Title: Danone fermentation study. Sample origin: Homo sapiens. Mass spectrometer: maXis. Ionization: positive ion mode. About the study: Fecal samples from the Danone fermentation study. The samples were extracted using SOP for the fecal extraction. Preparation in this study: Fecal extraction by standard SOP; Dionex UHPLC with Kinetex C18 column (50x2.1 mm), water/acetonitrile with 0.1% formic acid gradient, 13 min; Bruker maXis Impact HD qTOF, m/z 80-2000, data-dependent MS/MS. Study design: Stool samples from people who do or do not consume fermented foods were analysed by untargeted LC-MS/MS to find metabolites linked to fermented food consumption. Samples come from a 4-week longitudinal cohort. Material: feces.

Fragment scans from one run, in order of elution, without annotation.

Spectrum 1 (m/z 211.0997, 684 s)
87.0421:6
105.0324:28
106.0335:6
125.9870:6
136.9899:7
149.0279:7
149.0599:100
152.9013:6
176.9715:6
179.9263:7
179.9501:7
184.9207:6
186.9276:7
187.9634:7
193.9321:6
197.0103:6
207.9501:5
211.1023:8

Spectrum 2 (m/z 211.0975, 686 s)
85.1001:8
95.0379:5
105.0330:23
123.0776:4
135.0297:6
138.1305:5
149.0601:100
150.0701:6
152.9033:6
170.8812:5
170.9153:19
180.8897:5
188.9234:23
189.9505:5
193.9290:16
197.0081:4
208.2677:6
208.9499:7

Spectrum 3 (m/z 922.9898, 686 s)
229.9233:9
247.9340:28
248.9230:7
250.9101:9
259.9308:8
319.9319:16
321.9281:25
341.9365:11
433.9456:8
453.9488:15
454.9437:8
545.9469:10
565.9625:31
657.9756:8
677.9739:54
678.9725:16
789.9890:100
790.9821:7

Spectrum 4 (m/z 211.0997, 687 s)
77.0360:7
105.0339:43
107.0847:5
137.0613:9
137.0954:5
141.0951:5
147.1176:4
149.0604:100
150.0604:12
155.1094:4
170.8739:6
170.9160:6
179.0683:10
187.9333:6
188.8939:5
188.9218:7
193.9362:11
200.9266:8

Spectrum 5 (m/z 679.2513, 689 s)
105.0343:6
149.0672:8
150.0473:7
160.9470:10
332.8087:8
337.1011:41
338.1082:9
352.9355:7
365.1340:100
366.1423:21
404.8166:7
412.7285:7
491.7116:7
538.3887:15
550.7610:10
578.1832:9
592.7133:7
620.5509:7

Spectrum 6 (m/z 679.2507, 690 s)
105.0363:6
165.0711:7
235.0013:5
337.0379:6
337.1042:36
338.1065:12
365.1367:100
366.1402:24
386.7992:5
468.1415:5
496.8360:6
521.6786:6
548.3956:5
564.7463:5
570.7189:7
597.1822:5
602.1040:7
661.9201:6

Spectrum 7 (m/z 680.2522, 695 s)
211.2111:5
253.0190:4
336.1603:5
337.1019:56
338.1048:8
343.7084:7
365.1364:100
366.1361:34
367.1520:9
415.0617:6
419.9538:5
437.0715:5
450.1428:5
538.7012:6
559.7606:6
578.9845:5
589.6866:5
640.5372:5

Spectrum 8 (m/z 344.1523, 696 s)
77.0401:3
105.0325:21
106.0381:3
150.0652:3
163.0448:3
163.0756:100
164.0793:11
204.1703:3
300.9113:2
302.0901:3
317.8626:3

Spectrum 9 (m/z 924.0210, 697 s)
321.9316:3
565.9648:3
677.9763:7
789.9916:10
922.0107:100
924.0182:4

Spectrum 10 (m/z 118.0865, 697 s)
94.9417:6
118.0862:100

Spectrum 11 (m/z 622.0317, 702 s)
83.0174:6
143.1062:5
165.9452:6
242.9362:5
244.9240:6
245.9394:8
246.9176:8
269.9347:7
337.1049:8
365.3427:5
395.9623:6
422.9243:7
423.8865:7
488.5088:7
494.7811:9
504.7361:6
522.0081:6
622.0365:100

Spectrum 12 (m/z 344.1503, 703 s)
77.0364:3
105.0330:38
105.0966:3
106.0340:2
149.0642:3
150.0637:2
163.0362:2
163.0755:100
164.0783:15
165.0789:4
173.9846:2
227.1073:4
252.9179:3
261.2054:3
293.9280:5
299.0910:3
315.3654:3
329.8286:3

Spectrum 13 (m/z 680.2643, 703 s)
105.0302:5
183.1027:4
198.8881:3
308.9334:5
310.1109:5
337.1047:60
338.1055:5
350.8256:3
364.8528:5
365.1352:100
366.1427:16
367.1410:6
415.3353:4
459.8024:4
496.4041:4
572.2808:4
623.7779:4
647.5192:5

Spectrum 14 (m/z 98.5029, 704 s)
86.0053:45
87.0052:100
96.0050:75

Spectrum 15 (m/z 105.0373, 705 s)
77.0391:100
95.0473:42

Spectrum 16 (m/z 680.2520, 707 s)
105.0336:5
115.0372:5
337.1057:50
338.1053:17
364.9818:5
365.0988:13
365.1350:100
366.1354:28
384.8336:4
404.8062:4
439.0293:4
451.4758:4
517.9196:5
518.0969:6
533.2022:4
536.2383:4
539.7347:5
540.7425:4

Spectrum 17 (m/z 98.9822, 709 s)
80.9731:3
81.0577:4
87.0053:12
87.0339:3
90.9434:4
96.0070:17
98.9840:100

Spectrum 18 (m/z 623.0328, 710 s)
164.9164:42
172.0531:47
182.9577:42
204.9828:45
228.9546:51
242.9283:51
309.9520:51
314.9052:55
338.0998:43
393.9788:62
507.7437:42
516.6545:53
520.7451:49
539.9996:87
542.0137:43
555.8542:53
577.2456:51
623.0322:100

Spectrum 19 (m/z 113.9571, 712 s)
90.9476:100
100.9424:28
108.9588:22

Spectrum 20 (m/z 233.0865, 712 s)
77.0391:33
98.9822:28
105.0318:80
106.0353:49
109.8446:34
160.0093:34
179.0275:34
186.9443:24
188.9259:28
193.9474:25
201.9291:38
209.0635:41
210.9403:24
211.9370:100
215.0268:20
218.0679:22
223.0871:23
228.9624:32

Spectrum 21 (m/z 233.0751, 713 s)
105.0330:14
147.0510:3
160.9887:3
163.0253:3
201.9324:7
209.0333:3
210.9341:8
211.0576:5
211.9090:3
211.9413:13
215.0391:4
215.1187:4
218.0774:3
227.9598:2
233.0790:100

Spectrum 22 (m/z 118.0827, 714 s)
76.9302:5
100.9392:12
118.0851:100

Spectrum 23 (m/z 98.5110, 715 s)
80.9739:25
87.0026:58
96.0072:100
97.0093:25

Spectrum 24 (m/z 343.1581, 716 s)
77.0394:2
105.0318:28
106.0336:2
150.0652:2
163.0365:3
163.0741:100
164.0772:17
193.0657:3
297.0835:3
300.2648:3
301.8482:3
311.2941:3

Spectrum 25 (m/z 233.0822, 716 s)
105.0310:36
162.9023:39
162.9557:28
164.1157:29
170.9225:51
177.1677:28
183.0009:33
191.9453:28
196.9755:33
197.0144:29
201.9320:26
209.0639:78
210.9353:90
211.9371:29
215.0213:100
217.1009:31
218.0771:57
228.9626:29

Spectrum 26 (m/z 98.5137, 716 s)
87.0026:100
88.0089:30
90.9510:17
95.0103:24
96.0072:21

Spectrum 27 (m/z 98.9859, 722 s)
87.0035:9
87.0987:3
95.9860:3
96.0102:21
98.9840:100

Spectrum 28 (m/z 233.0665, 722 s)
105.0315:97
127.0788:25
167.1140:19
177.0021:20
180.9178:21
187.9310:20
188.9164:21
193.9308:27
203.0923:20
205.9272:21
209.0647:52
210.0774:30
210.9300:41
211.9381:100
213.0948:23
215.0287:29
220.0421:26
221.1200:31

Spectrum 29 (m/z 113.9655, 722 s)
85.0651:21
90.9454:100
100.0239:23
108.9572:53
109.0906:14

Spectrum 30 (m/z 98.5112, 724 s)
78.0013:75
87.0065:100
95.1262:63
95.9884:94

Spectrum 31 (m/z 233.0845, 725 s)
105.0323:100
106.0346:29
113.9623:21
114.9715:22
140.9936:24
179.0028:35
186.0014:24
191.9410:22
192.9745:28
193.9319:17
197.0096:49
206.9384:38
208.9347:34
211.9437:21
215.0246:21
217.1537:21
218.0803:27
228.9253:47

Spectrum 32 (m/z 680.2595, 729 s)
105.0336:6
278.2239:5
289.1404:6
299.1152:6
310.3312:6
335.3146:5
337.0610:8
337.1035:75
338.1089:16
365.1345:100
366.1378:28
367.1496:10
384.7570:5
429.8091:5
500.0267:7
612.6688:5
622.9135:5
623.0554:6

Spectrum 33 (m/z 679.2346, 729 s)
255.0350:3
291.0923:3
315.1148:3
337.1018:42
338.0997:11
346.7412:3
365.0708:3
365.1365:100
366.1420:22
367.1384:6
416.8916:3
435.7514:3
545.1219:3
590.7034:3
592.8964:3
602.2563:3
644.6155:3
659.8151:3

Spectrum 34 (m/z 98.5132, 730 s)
74.9519:12
87.0024:100
96.0079:70

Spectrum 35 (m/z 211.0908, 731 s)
95.0478:4
105.0333:57
125.9875:4
127.0766:4
149.0587:100
150.0649:6
153.0000:3
164.9318:3
166.9935:3
168.9146:3
182.9353:4
187.0070:7
188.9279:3
194.1119:2
194.9404:4
204.9420:3
206.9415:3

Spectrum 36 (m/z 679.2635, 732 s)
149.0666:4
164.0771:4
314.8798:3
337.0459:3
337.1046:38
337.1624:4
338.1096:8
355.1841:3
365.0826:6
365.1374:100
366.1294:21
399.1516:4
451.0313:4
467.7213:4
506.4929:3
599.8231:3
672.7697:4
677.5270:4

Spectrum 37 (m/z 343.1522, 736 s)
105.0331:30
135.0428:2
149.0622:5
162.9701:2
163.0755:100
164.0774:15
176.9943:3
185.0242:3
186.0935:3
197.1295:2
236.8616:2
244.9481:2
263.1023:3
269.0029:3
282.9353:2
297.3453:2
308.0172:3
324.8387:2

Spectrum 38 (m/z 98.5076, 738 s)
87.0026:36
87.9911:18
95.9046:18
96.0098:100

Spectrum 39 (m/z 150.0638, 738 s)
82.0128:7
99.0028:9
105.0323:100
106.0364:13
126.9734:5
131.9704:6
140.9500:6
150.0634:59

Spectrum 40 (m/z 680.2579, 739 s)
105.0389:3
272.8638:4
328.8731:4
337.0471:5
337.1019:66
338.1133:7
339.1161:5
364.1180:5
365.1355:100
366.1399:34
367.1372:8
368.6575:4
382.8909:4
394.2864:4
457.9189:4
538.9904:4
598.9775:4
617.2812:4

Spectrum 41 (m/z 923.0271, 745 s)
247.9347:20
250.9104:6
321.9262:19
342.9244:6
433.9359:5
453.9496:8
523.9487:5
543.9518:5
565.9615:18
566.9308:7
657.9382:5
657.9848:5
675.9720:6
677.9758:50
678.9714:12
789.9878:64
790.9963:12
923.0142:100

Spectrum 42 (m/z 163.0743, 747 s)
105.0316:64
135.0190:6
139.0506:7
141.0533:9
145.0334:5
163.0764:100

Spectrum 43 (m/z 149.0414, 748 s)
95.0481:4
96.9441:5
97.0089:8
105.0335:100
106.0347:4
107.0236:9
140.9561:8

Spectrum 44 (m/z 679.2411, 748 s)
143.1062:4
233.0739:4
334.1675:3
337.1040:50
338.1101:12
346.9484:3
347.8612:4
360.9156:4
365.1356:100
366.0782:5
366.1356:23
367.1064:4
367.1458:5
451.9909:3
517.1987:4
553.3474:5
594.9189:4
643.7023:3

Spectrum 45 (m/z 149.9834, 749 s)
105.0320:100
107.0497:6
108.9597:8
121.0270:8
121.1070:15
122.0167:6
132.0024:12
139.9829:13

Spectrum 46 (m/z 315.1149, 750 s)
105.0324:12
149.0594:100
150.0635:13

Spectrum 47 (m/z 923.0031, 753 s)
229.9221:12
245.9387:7
247.9341:18
248.9202:14
250.9084:11
319.9276:9
321.9309:16
431.9564:8
453.9556:11
543.9642:7
565.9604:20
566.9511:9
657.9565:9
677.9756:38
789.9868:64
790.9877:10
808.0015:8
923.0165:100

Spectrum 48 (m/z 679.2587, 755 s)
105.0331:3
141.0829:4
173.1307:4
336.9778:3
337.1031:66
338.1070:17
350.7923:3
362.1633:3
365.1351:100
365.2403:3
366.1428:29
367.1398:5
375.8401:4
477.9060:4
499.0339:4
499.7145:3
527.0339:4
596.4459:3

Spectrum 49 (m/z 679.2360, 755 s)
81.0718:5
258.0147:4
337.1055:48
337.6944:4
338.1014:24
344.8942:5
362.0374:7
365.1363:100
366.1365:44
366.2984:6
367.1436:6
394.0735:4
441.4949:4
450.8818:6
458.9491:4
591.9823:5
600.6037:4
635.2753:4

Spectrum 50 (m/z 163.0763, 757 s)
84.0163:11
105.0327:56
107.0814:5
119.0028:6
135.0773:6
141.9562:6
163.0762:100

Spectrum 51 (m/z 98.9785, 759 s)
80.9732:41
87.0014:100
90.9471:56
95.9728:39
96.0176:57

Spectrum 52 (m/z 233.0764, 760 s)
105.0329:11
154.9937:3
163.0728:3
164.9792:3
168.9300:3
179.0041:6
188.9275:5
197.0220:3
201.0070:3
209.0647:10
210.0696:4
211.9422:5
212.7526:4
215.0196:8
215.1110:3
217.1012:4
218.0726:5
233.0784:100

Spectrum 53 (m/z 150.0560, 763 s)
95.0495:5
105.0326:100
105.0657:6
106.0351:25
117.0119:5
117.0898:6
131.9291:6
140.9413:5

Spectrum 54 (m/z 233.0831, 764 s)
105.0370:7
116.9608:4
160.9833:5
178.9975:4
186.9287:3
186.9888:4
191.9323:3
192.9429:3
195.0563:7
199.1229:5
201.0009:3
202.0111:5
207.0535:3
209.0708:15
215.0010:4
215.0221:7
224.9309:3
233.0808:100

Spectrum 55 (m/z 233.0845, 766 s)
79.0111:28
105.0314:100
136.9272:24
143.0040:28
155.1101:34
160.9908:29
162.9008:26
179.0052:59
184.9258:62
188.9206:32
194.9023:25
197.0097:43
200.1074:53
206.9976:33
207.0325:37
215.0216:43
218.0607:29
226.8962:24

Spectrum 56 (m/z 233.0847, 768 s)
81.0322:27
109.0977:25
132.9554:24
132.9814:31
136.9305:37
149.0671:29
164.9881:28
175.8940:29
178.9986:60
186.9498:35
190.0017:45
191.9720:67
198.0137:28
200.0606:31
209.0618:100
215.0236:51
215.1706:29
218.0669:35

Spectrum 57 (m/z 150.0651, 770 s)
95.0536:16
105.0326:100
126.9766:14
131.9268:8
131.9987:9
137.0497:10
150.0627:95

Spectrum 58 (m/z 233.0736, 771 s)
92.9486:25
100.9664:34
105.0334:49
132.9224:20
170.9140:23
175.9162:22
179.0061:28
186.9544:25
189.0659:28
191.0134:19
193.9275:28
197.0117:100
209.0659:60
209.9325:36
210.9482:18
215.0228:53
218.0727:31

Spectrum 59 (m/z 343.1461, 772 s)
105.0149:5
105.0328:33
105.0759:4
106.0376:8
132.0777:3
136.1164:3
149.0606:13
163.0749:100
164.0818:21
220.9282:4
229.0835:3
232.8643:3
283.0221:3
284.0394:5
300.9225:3
320.0187:3
320.3832:4
341.2620:5

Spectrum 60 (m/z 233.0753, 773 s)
105.0338:4
106.0393:5
116.9558:5
137.9649:2
162.8935:3
164.0701:3
164.9821:4
179.0001:3
190.9688:4
199.0435:2
200.9321:5
206.9336:4
209.0654:16
212.9850:3
215.0266:9
227.9597:3
233.0763:100
